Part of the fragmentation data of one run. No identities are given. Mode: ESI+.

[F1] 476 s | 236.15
m/e;Rel. Int.
236.150;100.00
220.061;7.79
202.051;6.28
192.066;16.94
174.056;8.31
164.071;4.61
146.990;1.30
146.060;5.48
136.076;9.53
94.066;1.48

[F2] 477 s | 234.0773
m/e;Rel. Int.
234.078;100.00
216.141;3.21
144.994;94.24
139.914;2.10
112.074;25.10
100.066;2.18

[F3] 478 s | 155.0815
m/e;Rel. Int.
155.082;100.00
149.973;4.29
138.075;2.00
137.071;98.29
131.962;2.48
95.061;64.16
73.076;2.01
58.066;3.18

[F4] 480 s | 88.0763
m/e;Rel. Int.
88.077;100.00
72.082;10.49
72.045;4.87
71.070;0.57
70.066;25.93

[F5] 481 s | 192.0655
m/e;Rel. Int.
192.066;28.49
174.056;41.60
164.072;6.29
150.056;40.82
148.076;19.96
146.061;100.00
136.077;7.10
130.066;17.55
103.039;8.09
94.066;36.13

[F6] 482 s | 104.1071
m/e;Rel. Int.
104.108;100.00
60.082;15.05
59.070;1.53
58.066;64.55

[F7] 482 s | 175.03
m/e;Rel. Int.
175.028;65.53
157.017;41.33
148.076;8.02
146.061;11.90
140.080;2.78
130.066;10.75
129.105;100.00
129.022;12.55
128.101;10.12
98.985;12.12

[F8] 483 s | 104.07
m/e;Rel. Int.
104.072;20.77
60.082;26.09
58.066;100.00

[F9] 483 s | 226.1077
m/e;Rel. Int.
226.108;23.43
190.087;2.84
147.044;2.98
107.050;4.74
90.056;10.14
60.046;100.00
56.051;2.20

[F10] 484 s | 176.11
m/e;Rel. Int.
159.014;7.47
158.090;2.50
157.017;9.22
149.024;6.29
148.077;4.78
140.080;2.64
130.066;6.08
129.105;100.00
129.022;3.23
98.985;4.07

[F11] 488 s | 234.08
m/e;Rel. Int.
234.078;100.00
144.994;74.90
112.074;17.52

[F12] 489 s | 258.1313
m/e;Rel. Int.
258.132;100.00
242.043;3.48
172.066;1.67
171.063;61.67
155.068;30.13
125.912;1.36
123.117;6.81
116.072;2.08
58.066;25.81

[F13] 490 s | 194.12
m/e;Rel. Int.
194.118;100.00
183.989;1.76
149.060;2.90
135.045;19.56
133.086;1.86
89.061;12.78
58.066;3.63
56.949;1.34
50.011;1.24

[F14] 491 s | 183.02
m/e;Rel. Int.
121.006;100.00
85.029;11.13
63.027;34.55

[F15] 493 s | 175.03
m/e;Rel. Int.
175.028;100.00
158.020;2.39
157.017;62.70
129.105;20.04
129.022;21.92
98.985;5.98

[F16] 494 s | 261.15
m/e;Rel. Int.
261.151;10.89
244.136;100.00
243.139;42.70
149.024;4.69

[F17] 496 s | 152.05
m/e;Rel. Int.
152.048;100.00
134.060;1.66
59.074;15.38
58.066;11.52
51.030;1.14

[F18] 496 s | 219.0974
m/e;Rel. Int.
219.098;100.00
203.143;6.18
201.088;62.95
184.062;9.93
183.077;26.61
153.066;83.24
148.847;5.41
145.077;8.65
132.066;18.35
90.056;23.41

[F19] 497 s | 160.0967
m/e;Rel. Int.
160.097;100.00
154.965;0.95
142.087;7.71
118.968;1.26
115.096;0.85
114.092;38.96
114.056;2.67
96.082;0.95
88.076;0.84
70.066;20.12

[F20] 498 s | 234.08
m/e;Rel. Int.
234.078;100.00
188.049;1.62
163.004;2.08
144.994;77.49
112.074;17.53

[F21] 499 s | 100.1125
m/e;Rel. Int.
100.113;27.91
84.090;3.23
83.086;100.00
59.062;24.69
55.055;34.42

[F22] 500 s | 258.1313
m/e;Rel. Int.
258.132;100.00
216.977;1.67
171.063;68.60
155.069;31.18
58.066;2.34

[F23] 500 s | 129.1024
m/e;Rel. Int.
129.103;100.00
112.088;13.37
112.076;7.21
111.092;4.41
111.082;6.84
98.072;14.43
84.082;16.32
84.045;7.16
71.050;7.27
70.066;29.64

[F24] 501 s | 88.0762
m/e;Rel. Int.
88.077;100.00
72.082;13.28
72.045;3.74
70.066;28.15

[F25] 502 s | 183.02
m/e;Rel. Int.
122.009;2.33
121.006;100.00
85.029;10.68
63.027;37.33
57.035;2.41

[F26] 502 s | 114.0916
m/e;Rel. Int.
114.092;100.00
97.065;1.17
96.082;3.52
95.061;2.32
79.055;4.74
71.069;3.22
70.066;5.96
69.071;3.25
69.034;1.32
68.051;1.28

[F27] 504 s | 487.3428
m/e;Rel. Int.
487.343;100.00
469.333;21.46
451.321;10.05
245.155;7.57
231.175;4.03
227.144;7.34
223.170;7.53
205.160;7.78
107.086;3.05
95.086;3.27

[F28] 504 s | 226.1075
m/e;Rel. Int.
226.108;23.69
208.098;2.90
167.055;20.92
147.044;3.62
138.028;2.84
112.049;4.38
107.050;4.04
90.056;10.01
84.082;3.59
60.045;100.00

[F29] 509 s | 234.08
m/e;Rel. Int.
234.077;100.00
155.109;1.79
144.994;68.02
127.974;1.39
112.074;19.57
110.863;1.49
76.992;1.43

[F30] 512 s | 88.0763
m/e;Rel. Int.
88.077;100.00
72.082;18.76
72.045;4.20
70.066;27.05

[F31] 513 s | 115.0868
m/e;Rel. Int.
115.087;100.00
98.061;19.04
97.077;10.88
88.076;5.08
79.055;1.25
71.050;1.33
70.066;44.92

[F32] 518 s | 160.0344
m/e;Rel. Int.
160.035;100.00
154.965;8.09
150.958;2.40
133.992;3.42
118.968;19.76
116.048;2.35
114.092;2.58
96.082;1.89
90.081;1.51

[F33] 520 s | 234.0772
m/e;Rel. Int.
234.078;96.53
163.004;2.81
144.994;100.00
112.074;26.88

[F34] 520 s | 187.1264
m/e;Rel. Int.
187.127;100.00
146.061;36.40
144.081;4.60
142.069;1.97
130.939;3.91
104.994;2.25
88.022;93.16
83.086;16.20
62.983;2.61
59.991;2.24

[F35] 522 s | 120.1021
m/e;Rel. Int.
120.103;100.00
102.092;45.63
102.056;5.71
71.070;1.38
65.007;5.11
60.082;1.42
60.046;61.57
57.035;5.76

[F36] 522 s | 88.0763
m/e;Rel. Int.
88.077;100.00
72.082;22.56
72.045;3.29
70.066;30.52

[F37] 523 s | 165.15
m/e;Rel. Int.
160.046;20.98
149.131;4.25
148.128;67.19
143.037;11.82
142.036;100.00
137.030;8.03
124.025;8.65
119.020;36.06
101.009;6.35
88.107;73.14

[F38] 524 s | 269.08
m/e;Rel. Int.
269.081;100.00
212.095;21.30
208.050;22.77
190.039;67.24
172.029;18.77
116.071;47.90
70.066;44.97

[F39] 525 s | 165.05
m/e;Rel. Int.
160.046;17.32
148.128;76.07
143.037;8.42
142.036;100.00
137.030;9.17
124.025;7.21
120.103;6.36
119.020;35.25
88.107;85.89
87.101;5.40

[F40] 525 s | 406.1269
m/e;Rel. Int.
406.129;23.93
332.092;2.54
327.083;2.80
310.077;3.87
309.075;100.00
292.064;2.44
291.064;50.54

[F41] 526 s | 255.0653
m/e;Rel. Int.
233.054;2.29
232.050;43.65
214.040;100.00
195.114;10.50
190.040;2.18
186.044;4.04
116.987;4.82
98.985;2.45
98.977;6.17
70.066;8.59

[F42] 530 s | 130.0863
m/e;Rel. Int.
130.087;60.60
112.088;6.80
84.082;38.16
71.070;3.77
70.066;100.00

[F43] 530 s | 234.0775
m/e;Rel. Int.
234.078;100.00
144.994;96.58
112.074;26.00

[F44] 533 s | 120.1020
m/e;Rel. Int.
120.103;100.00
102.092;47.22
102.073;12.43
102.056;4.68
76.077;16.17
74.061;1.83
65.007;10.53
60.046;48.17
58.066;46.34
57.035;8.39

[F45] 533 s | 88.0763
m/e;Rel. Int.
88.077;100.00
72.082;22.89
72.046;3.68
70.066;30.69

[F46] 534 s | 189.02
m/e;Rel. Int.
189.020;100.00
149.024;70.36
146.061;6.96
128.072;5.87
125.022;44.19
96.940;5.02
90.018;9.28
88.023;8.49

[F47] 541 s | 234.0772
m/e;Rel. Int.
234.078;92.48
153.812;2.44
144.994;100.00
112.074;26.27
78.053;2.20

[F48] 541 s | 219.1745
m/e;Rel. Int.
219.175;100.00
203.144;3.88
176.117;2.93
171.076;1.85
160.085;3.92
146.069;2.31
133.037;13.71
132.066;3.65
117.043;4.24

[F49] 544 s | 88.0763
m/e;Rel. Int.
88.077;100.00
72.082;22.39
72.045;4.37
70.066;28.17

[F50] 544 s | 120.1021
m/e;Rel. Int.
120.103;100.00
103.095;1.41
102.092;44.63
102.056;4.27
74.061;4.03
65.007;12.88
60.045;39.43
58.066;3.74
57.035;10.37
55.019;12.93

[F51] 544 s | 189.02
m/e;Rel. Int.
189.020;100.00
149.024;71.14
129.066;10.62
125.021;56.93
90.019;4.98
88.022;6.05
63.979;3.69

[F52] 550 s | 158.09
m/e;Rel. Int.
158.093;100.00
152.970;16.43
148.962;7.06
134.997;13.92
116.986;15.69
116.973;40.16
112.088;24.52
98.976;13.87
95.011;6.60
70.066;6.20

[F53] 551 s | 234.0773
m/e;Rel. Int.
234.078;100.00
144.994;95.07
112.074;29.32

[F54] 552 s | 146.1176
m/e;Rel. Int.
146.118;100.00
128.107;14.22
123.965;13.23
121.966;7.60
101.061;43.95
84.082;11.66
83.050;2.34
72.082;14.98
64.928;1.79
55.055;8.23

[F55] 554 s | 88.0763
m/e;Rel. Int.
88.077;100.00
72.082;21.44
72.045;4.03
70.066;28.66

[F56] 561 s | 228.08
m/e;Rel. Int.
210.075;82.78
142.087;92.01
139.037;100.00
114.962;64.61
95.086;52.43
70.066;73.36
60.082;54.57
60.045;63.94

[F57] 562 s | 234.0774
m/e;Rel. Int.
234.078;98.73
144.994;100.00
112.074;29.00

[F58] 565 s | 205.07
m/e;Rel. Int.
205.069;86.04
188.093;7.54
163.969;6.65
149.024;76.37
142.036;23.22
116.053;9.84
103.014;7.20
102.021;6.60
101.018;100.00
57.071;7.67

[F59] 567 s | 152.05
m/e;Rel. Int.
152.048;100.00
135.031;7.70
134.061;4.58
132.121;1.78
89.060;2.71
67.034;1.65
59.074;21.03
58.066;15.56
56.940;1.73

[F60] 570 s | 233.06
m/e;Rel. Int.
214.099;2.29
144.994;100.00
112.074;24.07

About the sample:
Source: Paenibacillus_sp
Mass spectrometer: Q Exactive
Preparation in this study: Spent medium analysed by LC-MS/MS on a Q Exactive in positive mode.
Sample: strain: URHA0014; material: spent medium; treatment: bacterial isolate incubation in plant exudates; method: Q Exactive, positive mode, LC-MS/MS
Study: Avena isolates exudates uptake
Tags: Avena, isolates, exudates, uptake
